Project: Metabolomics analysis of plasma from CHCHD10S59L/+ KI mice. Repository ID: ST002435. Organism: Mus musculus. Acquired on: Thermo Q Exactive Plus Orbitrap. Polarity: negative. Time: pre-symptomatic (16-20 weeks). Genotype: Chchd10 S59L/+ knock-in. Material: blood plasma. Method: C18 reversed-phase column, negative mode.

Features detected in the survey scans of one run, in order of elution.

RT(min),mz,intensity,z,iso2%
0.86,248.919,6.8e5,-,-
0.86,295.953,6.2e5,-,-
0.86,129.018,5.4e5,-,-
0.86,265.021,5.3e5,-,-
0.86,214.048,5.0e5,-,-
0.86,187.108,4.8e5,-,-
0.86,139.984,4.3e5,-,-
0.86,169.985,4.1e5,-,-
0.86,416.143,3.8e5,-,-
0.86,317.980,3.3e5,-,-
0.86,265.995,2.7e5,-,-
0.86,357.933,2.7e5,-,-
0.86,740.388,2.6e5,-,-
0.86,125.003,2.5e5,-,-
0.86,422.060,2.4e5,-,-
0.86,454.035,2.2e5,-,-
0.86,266.089,2.0e5,-,-
0.86,427.075,2.0e5,-,-
0.86,271.068,9.6e5,-,-
0.86,300.890,9.2e5,-,-
0.86,91.002,8.7e5,-,-
0.86,393.930,6.9e5,-,-
0.86,345.021,6.5e5,-,-
0.86,68.994,5.8e5,-,-
0.86,396.955,5.7e5,-,-
0.86,285.096,5.5e5,-,-
0.86,136.006,4.6e5,-,-
0.86,340.125,4.5e5,-,-
0.86,287.050,4.4e5,-,-
0.86,190.072,4.4e5,-,-
0.86,311.927,4.0e5,-,-
0.86,409.904,3.7e5,-,-
0.86,336.142,3.6e5,-,-
0.86,258.085,3.3e5,-,-
0.86,323.979,2.9e5,-,-
0.86,369.980,2.9e5,-,-
0.86,363.926,1.9e5,-,-
0.87,354.073,9.8e5,-,-
0.87,329.945,9.0e5,-,-
0.87,424.032,8.8e5,-,-
0.87,163.017,7.3e5,-,-
0.87,427.922,6.9e5,-,-
0.87,266.906,5.9e5,-,-
0.87,267.964,5.0e5,-,-
0.87,282.919,4.6e5,-,-
0.87,185.056,4.5e5,-,-
0.87,267.073,3.3e5,-,-
0.87,61.987,3.1e5,-,-
0.87,238.910,3.1e5,-,-
0.87,358.870,2.9e5,-,-
0.87,148.024,2.9e5,-,-
0.87,102.956,1.1e6,-,-
0.87,371.949,1.1e6,-,-
0.87,439.087,1.0e6,-,-
0.87,175.047,8.9e5,-,-
0.87,412.967,8.8e5,-,-
0.87,178.884,8.3e5,-,-
0.87,197.895,8.1e5,-,-
0.87,257.055,7.4e5,-,-
0.87,318.877,7.3e5,-,-
0.87,324.094,7.2e5,-,-
0.87,221.984,6.7e5,-,-
0.87,380.896,5.7e5,-,-
0.87,333.060,5.6e5,-,-
0.87,162.040,5.6e5,-,-
0.87,319.055,5.5e5,-,-
0.87,196.072,5.3e5,-,-
0.87,272.066,5.0e5,-,-
0.87,231.027,4.9e5,-,-
0.87,378.081,4.8e5,-,-
0.87,341.944,4.7e5,-,-
0.87,532.926,4.4e5,-,-
0.87,132.923,3.9e5,-,-
0.87,308.099,3.9e5,-,-
0.87,267.945,3.1e5,-,-
0.87,478.829,2.8e5,-,-
0.87,245.043,2.7e5,-,-
0.87,104.953,2.6e5,-,-
0.87,222.915,2.5e5,-,-
0.87,118.930,2.3e5,-,-
0.87,312.995,2.1e5,-,-
0.88,259.023,1.1e6,-,-
0.88,382.105,1.1e6,-,-
0.88,425.082,1.0e6,-,-
0.88,554.824,9.3e5,-,-
0.88,223.046,9.3e5,-,-
0.88,322.083,8.9e5,-,-
0.88,428.857,7.8e5,-,-
0.88,394.846,7.0e5,-,-
0.88,532.842,6.7e5,-,-
0.88,488.795,6.4e5,-,-
0.88,191.019,6.0e5,-,-
0.88,334.992,5.6e5,-,-
0.88,103.002,5.5e5,-,-
0.88,440.027,5.3e5,-,-
0.88,387.923,5.1e5,-,-
0.88,234.901,4.5e5,-,-
0.88,381.812,4.0e5,-,-
0.88,368.836,3.9e5,-,-
0.88,169.954,3.4e5,-,-
0.88,349.966,3.3e5,-,-
0.88,608.754,3.2e5,-,-
0.88,147.029,3.0e5,-,-
0.88,372.082,3.0e5,-,-
0.88,201.965,2.9e5,-,-
0.88,334.852,2.7e5,-,-
0.88,175.024,2.6e5,-,-
0.88,273.025,2.5e5,-,-
0.88,136.917,1.1e6,-,-
0.88,228.861,1.0e6,-,-
0.88,381.085,9.2e5,-,-
0.88,410.820,9.2e5,-,-
0.88,348.820,9.1e5,-,-
0.88,305.919,8.8e5,-,-
0.88,163.024,8.4e5,-,-
0.88,292.859,8.1e5,-,-
0.88,350.817,7.6e5,-,-
0.88,380.006,7.3e5,1,-
0.88,332.846,6.4e5,-,-
0.88,339.898,5.9e5,-,-
0.88,341.895,5.7e5,-,-
0.88,261.806,5.2e5,-,-
0.88,288.817,5.2e5,-,-
0.88,256.877,5.2e5,-,-
0.88,179.019,5.1e5,-,-
0.88,399.096,5.1e5,-,-
0.88,149.008,5.1e5,-,-
0.88,319.812,4.5e5,-,-
0.88,334.843,4.4e5,-,-
0.88,254.989,4.3e5,-,-
0.88,321.809,4.3e5,-,-
0.88,138.914,3.8e5,-,-
0.88,242.960,3.8e5,-,-
0.88,412.817,3.7e5,-,-
0.88,352.094,3.6e5,-,-
0.88,339.074,3.4e5,-,-
0.88,470.925,3.2e5,-,-
0.88,166.833,3.2e5,-,-
0.88,253.010,3.1e5,-,-
0.88,218.932,3.1e5,-,-
0.88,364.794,3.0e5,-,-
0.88,351.074,3.0e5,-,-
0.88,410.922,2.8e5,-,-
0.88,244.835,2.4e5,-,-
0.88,346.776,2.3e5,-,-
0.88,181.965,2.2e5,-,-
0.88,377.006,2.0e5,-,-
0.88,178.857,1.8e5,-,-
0.88,303.921,9.7e5,-,-
0.88,189.988,7.4e5,-,-
0.88,230.858,6.6e5,-,-
0.88,150.886,6.2e5,-,-
0.88,166.860,5.9e5,-,-
0.88,219.866,5.1e5,-,-
0.88,286.820,5.0e5,-,-
0.88,350.966,4.6e5,-,-
0.88,211.971,3.4e5,-,-
0.88,270.846,3.2e5,-,-
0.88,191.985,2.6e5,-,-
0.88,302.794,2.3e5,-,-
0.88,250.843,2.2e5,-,-
0.88,294.070,2.1e5,-,-
0.88,174.886,2.1e5,-,-
0.89,168.857,5.3e5,-,-
0.89,292.073,4.5e5,-,-
0.89,379.083,3.9e5,-,-
0.89,256.895,2.6e5,-,-
0.89,221.951,1.7e5,-,-
0.89,197.022,8.9e5,-,-
0.89,221.863,5.4e5,-,-
0.89,133.013,3.2e5,-,-
0.89,190.862,2.5e5,-,-
0.89,227.944,2.3e5,-,-
0.89,225.049,2.1e5,-,-
0.90,223.861,1.9e5,-,-
0.90,197.733,1.9e5,-,-
0.90,256.059,9.2e5,-,-
0.90,152.883,6.9e5,-,-
0.90,112.895,6.3e5,-,-
0.90,353.037,3.2e5,-,-
0.90,213.017,3.2e5,-,-
0.90,258.057,3.0e5,-,-
0.90,305.969,2.1e5,-,-
0.90,290.964,1.8e5,-,-
0.91,349.995,4.8e5,-,-
0.91,271.034,3.8e5,-,-
0.91,269.055,3.4e5,-,-
0.91,261.026,2.6e5,-,-
0.91,452.120,2.4e5,-,-
0.91,293.055,1.9e5,-,-
0.92,258.983,8.9e5,-,-
0.92,260.981,6.8e5,-,-
0.92,166.835,3.4e5,-,-
0.92,262.987,2.7e5,-,-
0.92,255.060,7.9e5,-,-
0.92,208.072,5.3e5,-,-
0.92,154.898,4.6e5,-,-
0.92,319.081,2.1e5,-,-
0.93,203.799,1.1e6,-,-
0.93,278.055,3.0e5,-,-
